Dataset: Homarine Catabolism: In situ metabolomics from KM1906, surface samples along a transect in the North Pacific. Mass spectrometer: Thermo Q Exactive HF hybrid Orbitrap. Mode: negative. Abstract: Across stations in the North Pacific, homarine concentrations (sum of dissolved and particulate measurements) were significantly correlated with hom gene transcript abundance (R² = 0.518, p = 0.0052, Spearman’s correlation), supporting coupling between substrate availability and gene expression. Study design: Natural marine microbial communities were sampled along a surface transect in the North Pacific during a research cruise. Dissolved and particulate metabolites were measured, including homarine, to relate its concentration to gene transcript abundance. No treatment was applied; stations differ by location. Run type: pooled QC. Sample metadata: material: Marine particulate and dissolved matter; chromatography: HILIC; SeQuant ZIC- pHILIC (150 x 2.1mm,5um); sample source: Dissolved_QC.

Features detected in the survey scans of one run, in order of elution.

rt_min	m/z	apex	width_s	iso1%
19.27	160.051	1.3e5	34	-
19.27	202.073	1.1e5	9	-
19.27	174.067	1.1e5	7	-
19.27	190.073	1.1e5	38	-
19.27	161.046	9.5e4	11	-
19.27	89.013	8.3e4	7	-
19.27	201.078	7.8e4	10	-
19.27	200.094	7.7e4	18	-
19.27	183.067	7.6e4	24	-
19.27	119.061	6.1e4	8	-
19.27	158.035	5.1e4	10	-
19.27	180.078	4.2e4	6	-
19.27	123.601	4.1e4	4	-
19.29	122.035	2.8e5	5	-
19.29	137.035	1.3e5	10	-
19.29	216.089	9.2e4	12	-
19.29	228.089	6.0e4	14	-
19.29	178.062	5.9e4	4	-
19.29	142.040	4.9e4	5	-
19.29	137.046	4.6e4	9	-
19.29	380.864	4.0e4	14	-
19.31	97.040	1.4e5	10	-
19.31	93.018	5.1e4	16	-
19.31	135.035	4.5e4	47	-
19.32	146.024	4.1e4	6	-
19.35	314.887	5.3e4	10	-
19.35	158.925	5.1e4	47	-
19.37	173.957	3.2e5	221	-
19.37	96.987	6.0e4	34	-
19.37	235.122	5.1e4	8	-
19.38	117.018	6.5e4	15	-
19.38	77.968	5.9e4	55	-
19.38	115.003	5.7e4	11	-
19.38	280.904	5.2e4	6	-
19.38	146.097	4.8e4	21	-
19.38	172.007	3.8e4	8	-
19.38	116.079	3.5e4	9	-
19.42	392.864	5.4e4	18	-
19.42	61.011	3.8e4	8	-
19.43	211.913	2.4e5	8	-
19.43	272.922	4.6e4	15	-
19.43	114.933	4.0e4	6	-
19.45	96.969	2.5e5	108	-
19.45	212.241	1.2e5	31	-
19.45	72.992	6.1e4	7	-
19.45	257.925	6.0e4	10	-
19.45	104.024	4.3e4	9	-
19.46	178.934	5.6e4	5	-
19.46	158.016	5.2e4	9	-
19.48	228.050	4.1e4	10	-
19.49	74.993	7.9e4	13	-
19.49	135.067	4.3e4	7	-
19.49	310.879	3.5e4	6	-
19.51	216.922	6.7e4	15	-
19.51	206.163	5.8e4	15	-
19.51	237.125	5.7e4	12	-
19.53	206.950	6.1e4	26	-
19.53	458.841	5.4e4	34	-
19.53	297.918	4.2e4	9	-
19.53	134.960	3.7e4	15	-
19.56	141.001	2.2e5	49	-
19.56	118.951	4.0e4	6	-
19.57	61.001	2.2e5	7	-
19.57	134.972	2.2e5	172	-
19.57	228.089	6.1e4	6	-
19.57	360.889	6.1e4	7	-
19.57	93.017	4.4e4	7	-
19.57	87.019	3.7e4	13	-
19.60	143.071	6.4e4	38	-
19.60	250.948	6.1e4	14	-
19.60	174.962	5.9e4	20	-
19.62	194.940	3.3e5	199	-
19.62	74.992	7.4e4	16	-
19.62	235.122	4.9e4	12	-
19.62	116.079	3.5e4	9	-
19.62	282.856	3.5e4	8	-
19.64	335.903	6.8e4	14	-
19.64	165.041	5.7e4	50	-
19.64	196.929	4.3e4	21	-
19.65	199.170	7.0e4	81	-
19.65	227.302	6.0e4	10	-
19.65	94.004	4.4e4	12	-
19.65	68.024	3.5e4	11	-
19.67	150.938	1.0e5	42	-
19.67	71.013	8.2e4	30	-
19.67	161.083	6.8e4	10	-
19.67	234.922	6.6e4	79	-
19.67	76.987	6.4e4	12	-
19.67	322.887	5.1e4	15	-
19.67	215.083	5.0e4	12	-
19.67	174.078	3.8e4	8	-
19.67	101.035	3.5e4	7	-
19.67	114.933	3.5e4	11	-
19.68	82.040	2.3e5	9	-
19.68	69.008	8.7e4	12	-
19.68	72.008	7.3e4	33	-
19.68	165.078	6.9e4	26	-
19.68	146.024	5.7e4	16	-
19.68	95.975	3.7e4	7	-
19.71	185.083	5.3e4	10	-
19.71	62.970	5.2e4	9	-
19.71	210.079	4.6e4	15	-
19.71	92.033	4.2e4	8	-
19.73	214.081	2.9e5	8	-
19.73	78.966	5.9e4	43	-
19.73	158.016	4.4e4	10	-
19.73	359.859	3.8e4	7	-
19.76	61.001	2.0e5	6	-
19.76	160.062	7.6e4	15	-
19.76	184.063	6.8e4	19	-
19.76	164.082	5.5e4	23	-
19.76	228.915	3.6e4	6	-
19.78	156.954	1.7e5	79	-
19.78	112.998	6.6e4	25	-
19.78	256.237	6.0e4	10	-
19.78	272.922	5.1e4	8	-
19.78	222.927	4.9e4	9	-
19.78	135.067	4.5e4	20	-
19.78	310.878	3.9e4	8	-
19.79	235.122	7.7e4	24	-
19.79	117.018	6.6e4	8	-
19.79	165.019	4.4e4	12	-
19.79	400.869	3.9e4	7	-
19.81	155.946	1.2e5	33	-
19.82	120.019	8.5e4	21	-
19.82	183.067	6.3e4	16	-
19.82	116.959	4.4e4	17	-
19.82	121.044	3.9e4	11	-
19.82	115.003	3.6e4	8	-
19.84	77.968	6.7e4	94	-
19.84	297.918	4.9e4	13	-
19.84	237.125	4.8e4	13	-
19.86	93.017	6.1e4	45	-
19.86	283.630	5.8e4	25	-
19.86	109.941	4.6e4	6	-
19.87	118.040	2.6e5	7	-
19.87	124.051	2.1e5	20	-
19.87	121.040	2.0e5	9	-
19.87	147.067	2.0e5	5	-
19.87	186.078	1.6e5	7	-
19.87	116.024	1.3e5	9	-
19.87	202.073	1.3e5	15	-
19.87	173.083	1.0e5	5	-
19.87	108.056	9.2e4	33	-
19.87	135.056	8.7e4	20	-
19.87	174.067	8.3e4	25	-
19.87	205.073	7.9e4	8	-
19.87	146.055	7.7e4	6	-
19.87	89.014	7.5e4	10	-
19.87	191.057	7.3e4	9	-
19.87	110.043	7.2e4	29	-
19.87	94.004	6.7e4	20	-
19.87	200.094	5.9e4	16	-
19.87	151.051	5.4e4	9	-
19.87	156.056	5.4e4	10	-
19.87	154.062	5.1e4	8	-
19.89	161.083	8.7e4	13	-
19.89	119.061	6.7e4	15	-
19.89	191.094	6.4e4	43	-
19.89	188.057	6.3e4	30	-
19.89	96.987	5.0e4	9	-
19.89	147.030	4.5e4	10	-
19.89	204.089	4.3e4	15	-
19.92	310.878	4.7e4	6	-
19.93	380.863	5.6e4	23	-
19.95	120.056	2.4e5	4	-
19.95	203.057	4.2e4	9	-
19.95	146.097	4.1e4	14	-
19.97	196.929	4.5e4	5	-
20.00	61.002	1.8e5	9	-
20.00	108.039	5.9e4	13	-
20.00	237.125	4.0e4	6	-
20.03	216.922	5.6e4	25	-
20.03	174.962	5.3e4	13	-
20.03	116.079	4.5e4	18	-
20.04	104.024	7.1e4	39	-
20.04	140.965	6.8e4	40	-
20.04	137.046	6.8e4	8	-
20.04	89.013	4.1e4	4	-
20.06	234.922	5.2e4	10	-
20.06	178.934	5.1e4	9	-
20.06	414.846	4.9e4	8	-
20.06	174.078	4.2e4	8	-
20.08	212.016	7.6e4	19	-
20.08	61.037	5.9e4	8	-
20.08	92.032	5.3e4	17	-
20.08	256.237	5.0e4	8	-
20.09	191.057	7.7e4	12	-
20.09	328.926	7.2e4	108	-
20.09	61.036	7.1e4	67	-
20.09	179.057	6.9e4	44	-
20.09	117.018	5.7e4	92	-
20.09	135.035	5.6e4	47	-
20.09	183.067	4.6e4	16	-
20.09	132.019	4.1e4	7	-
20.09	169.086	4.1e4	10	-
20.11	184.938	7.0e4	41	-
20.11	272.922	5.3e4	34	-
20.12	201.078	8.9e4	32	-
20.12	160.062	7.8e4	55	-
